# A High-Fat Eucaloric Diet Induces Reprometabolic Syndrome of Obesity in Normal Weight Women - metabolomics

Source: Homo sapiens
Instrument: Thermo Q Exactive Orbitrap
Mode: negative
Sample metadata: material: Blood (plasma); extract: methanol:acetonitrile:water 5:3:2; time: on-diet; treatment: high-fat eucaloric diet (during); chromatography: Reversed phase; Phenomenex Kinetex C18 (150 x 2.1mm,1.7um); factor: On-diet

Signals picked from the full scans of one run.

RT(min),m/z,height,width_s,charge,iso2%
1.43,474.905,1.7e4,2,-,-
1.43,542.892,1.6e4,3,-,-
1.43,466.891,1.5e4,2,-,-
1.43,306.919,1.5e4,4,-,-
1.43,266.953,1.5e4,4,-,-
1.43,166.011,1.4e4,2,-,-
1.43,262.954,1.3e4,2,-,-
1.43,143.990,1.2e4,2,-,-
1.44,490.900,1.3e5,4,-,-
1.44,229.019,4.5e4,2,-,-
1.44,596.865,3.7e4,3,-,-
1.44,610.880,3.4e4,3,-,-
1.44,680.883,2.1e4,3,-,-
1.44,568.869,2.0e4,2,-,-
1.44,666.867,1.8e4,2,-,-
1.44,412.918,1.4e4,2,-,-
1.44,476.921,4.3e4,4,-,-
1.44,158.006,1.7e4,7,-,-
1.45,166.993,3.1e5,14,-,-
1.45,234.981,2.3e5,6,-,-
1.45,370.956,1.6e5,5,-,-
1.45,436.928,1.5e5,4,-,-
1.45,438.944,8.3e4,4,-,-
1.45,558.888,8.3e4,4,-,-
1.45,598.880,3.8e4,3,-,-
1.45,544.909,3.6e4,4,-,-
1.45,612.896,3.3e4,5,-,-
1.45,490.936,2.9e4,4,-,-
1.45,664.852,2.7e4,3,-,-
1.45,694.863,2.5e4,3,-,-
1.45,678.868,2.3e4,2,-,-
1.45,506.932,1.9e4,2,-,-
1.45,520.947,1.6e4,3,-,-
1.45,316.948,3.7e5,5,-,-
1.45,302.969,2.9e5,5,-,-
1.45,398.951,2.2e5,6,-,-
1.45,382.956,1.3e5,6,-,-
1.45,504.916,1.3e5,4,-,-
1.45,384.936,1.3e5,4,-,-
1.45,572.903,1.0e5,3,-,-
1.45,450.944,9.7e4,5,-,-
1.45,452.960,7.2e4,3,-,-
1.45,452.923,7.0e4,4,-,-
1.45,534.926,6.8e4,4,-,-
1.45,640.891,6.4e4,3,-,-
1.45,626.875,5.1e4,3,-,-
1.45,171.002,4.9e4,4,-,-
1.45,112.981,4.3e4,6,-,-
1.45,602.914,3.9e4,3,-,-
1.45,520.910,3.6e4,4,-,-
1.45,258.987,3.4e4,11,-,-
1.45,588.898,2.2e4,2,-,-
1.45,776.866,2.2e4,3,-,-
1.45,626.911,2.2e4,4,-,-
1.45,746.855,2.0e4,2,-,-
1.45,422.949,2.0e4,3,-,-
1.45,112.990,2.0e4,5,-,-
1.45,790.882,1.8e4,3,-,-
1.45,304.965,1.6e4,4,-,-
1.45,448.934,1.6e4,3,-,-
1.45,250.000,1.4e4,3,-,-
1.45,732.839,1.4e4,2,-,-
1.45,263.972,1.2e4,4,-,-
1.46,316.985,2.8e5,6,-,-
1.46,384.972,1.5e5,5,-,-
1.46,466.939,1.3e5,5,-,-
1.46,518.931,1.1e5,4,-,-
1.46,548.942,9.0e4,5,-,-
1.46,314.969,6.2e4,5,-,-
1.46,616.930,4.9e4,4,-,-
1.46,708.878,4.1e4,3,-,-
1.46,326.975,2.9e4,14,-,-
1.46,572.939,1.5e4,4,-,-
1.46,694.897,1.4e4,3,-,-
1.46,320.935,1.2e4,2,-,-
1.47,466.975,6.6e4,6,-,-
1.47,654.907,6.5e4,3,-,-
1.47,141.009,6.3e4,6,-,-
1.47,534.905,2.2e4,3,-,-
1.47,466.918,2.0e4,3,-,-
1.47,684.918,1.8e4,2,-,-
1.47,504.952,1.6e4,3,-,-
1.47,380.946,1.6e4,5,-,-
1.47,398.988,1.3e5,7,-,-
1.47,586.919,9.6e4,3,-,-
1.47,464.960,8.7e4,7,-,-
1.47,736.910,5.4e4,3,-,-
1.47,722.894,4.0e4,3,-,-
1.47,558.923,2.4e4,4,-,-
1.47,462.950,2.4e4,7,-,-
1.47,399.955,2.1e4,3,-,-
1.47,534.963,2.0e4,3,-,-
1.47,452.903,1.8e4,2,-,-
1.47,332.922,1.7e4,3,-,-
1.47,281.073,1.4e4,3,-,-
1.48,331.000,2.5e5,11,-,-
1.48,480.954,1.8e5,7,-,-
1.48,562.957,1.3e5,8,-,-
1.48,532.947,8.7e4,5,-,-
1.48,630.946,7.8e4,5,-,-
1.48,600.935,7.3e4,6,-,-
1.48,682.938,6.1e4,6,-,-
1.48,668.923,6.1e4,4,-,-
1.48,246.981,4.9e4,7,-,-
1.48,750.926,4.0e4,5,-,-
1.48,818.913,3.4e4,4,-,-
1.48,698.935,2.7e4,3,-,-
1.48,400.945,2.0e4,2,-,-
1.48,602.892,1.3e4,2,-,-
1.49,248.997,2.4e5,14,-,-
1.49,396.972,9.7e4,8,-,-
1.49,546.963,8.6e4,7,1,-
1.49,804.898,3.2e4,3,-,-
1.49,312.959,2.8e4,7,-,-
1.49,832.929,3.0e4,4,-,-
1.49,82.002,2.6e4,4,-,-
1.50,394.962,2.2e4,7,-,-
1.50,900.915,2.1e4,2,-,-
1.50,794.954,1.9e4,2,-,-
1.50,614.950,6.6e4,7,-,-
1.50,480.991,6.5e4,7,-,-
1.50,696.954,6.4e4,6,-,-
1.50,577.977,3.1e4,8,-,-
1.51,141.010,2.0e5,4,-,-
1.51,413.003,1.3e5,8,-,-
1.51,478.975,7.7e4,8,-,-
1.51,710.969,5.9e4,5,-,-
1.51,778.957,5.4e4,6,-,-
1.51,642.982,5.0e4,6,-,-
1.51,140.998,3.4e4,3,-,-
1.51,846.944,2.9e4,6,-,-
1.51,328.985,2.8e4,8,-,-
1.51,126.985,2.3e4,2,-,-
1.51,616.908,2.2e4,4,-,-
1.51,264.981,1.9e4,6,-,-
1.52,740.982,7.4e4,6,-,-
1.52,410.988,5.4e4,7,-,-
1.52,764.942,4.0e4,6,-,-
1.52,712.951,3.3e4,6,-,-
1.52,509.022,2.5e4,9,-,-
1.52,127.016,2.0e4,2,-,-
1.52,558.968,1.9e4,4,-,-
1.52,412.967,4.1e5,9,1,-
1.52,576.973,2.8e5,7,-,-
1.52,263.013,2.6e5,11,1,-
1.52,345.016,2.4e5,9,1,-
1.52,658.977,1.8e5,7,1,-
1.52,122.035,1.8e5,9,-,-
1.52,628.966,6.8e4,6,-,-
1.52,495.007,6.3e4,7,-,-
1.52,726.967,5.7e4,6,-,-
1.52,673.995,4.5e4,6,-,-
1.52,492.991,3.9e4,7,-,-
1.52,525.006,3.7e4,4,-,-
1.52,490.981,3.6e4,9,-,-
1.52,724.985,3.4e4,5,-,-
1.52,808.968,3.2e4,5,-,-
1.52,646.919,2.9e4,6,-,-
1.52,874.975,2.3e4,5,-,-
1.52,942.962,2.0e4,3,-,-
1.52,99.044,1.6e4,2,-,-
1.52,422.993,1.6e4,3,-,-
1.52,94.040,1.5e4,2,-,-
1.53,100.998,2.5e5,1,-,-
1.53,476.965,3.4e4,8,-,-
1.53,574.994,3.0e4,7,-,-
1.53,504.997,2.5e4,7,-,-
1.53,792.972,3.6e4,6,-,-
1.53,836.999,3.5e4,5,-,-
1.53,860.959,2.8e4,5,-,-
1.53,838.956,2.6e4,7,-,-
1.53,572.984,2.3e4,4,-,-
1.53,806.988,1.9e4,3,-,-
1.54,715.039,6.0e4,5,-,-
1.54,157.487,1.4e4,5,-,-
1.54,590.989,4.3e5,7,1,-
1.54,494.970,3.7e5,10,1,-
1.54,619.020,3.7e5,7,-,-
1.54,551.033,3.7e5,7,1,-
1.54,672.993,2.8e5,6,-,-
1.54,687.008,2.7e5,6,1,-
1.54,701.024,1.8e5,6,1,-
1.54,644.962,1.2e5,7,-,-
1.54,754.996,9.6e4,5,-,-
1.54,769.011,9.4e4,4,-,-
1.54,560.978,7.6e4,6,-,-
1.54,783.027,6.2e4,4,-,-
1.54,822.985,6.0e4,3,-,-
1.54,82.002,5.5e4,9,-,-
1.54,116.971,3.8e4,18,-,-
1.54,142.021,3.8e4,2,-,-
1.54,852.972,3.7e4,5,-,-
1.54,576.952,3.6e4,9,-,-
1.54,851.014,3.5e4,5,-,-
1.54,644.939,2.8e4,8,-,-
1.54,408.978,2.8e4,7,-,-
1.54,824.941,2.7e4,3,-,-
1.54,67.224,2.5e4,5,-,-
1.54,656.997,2.3e4,5,-,-
1.54,563.960,2.3e4,6,-,-
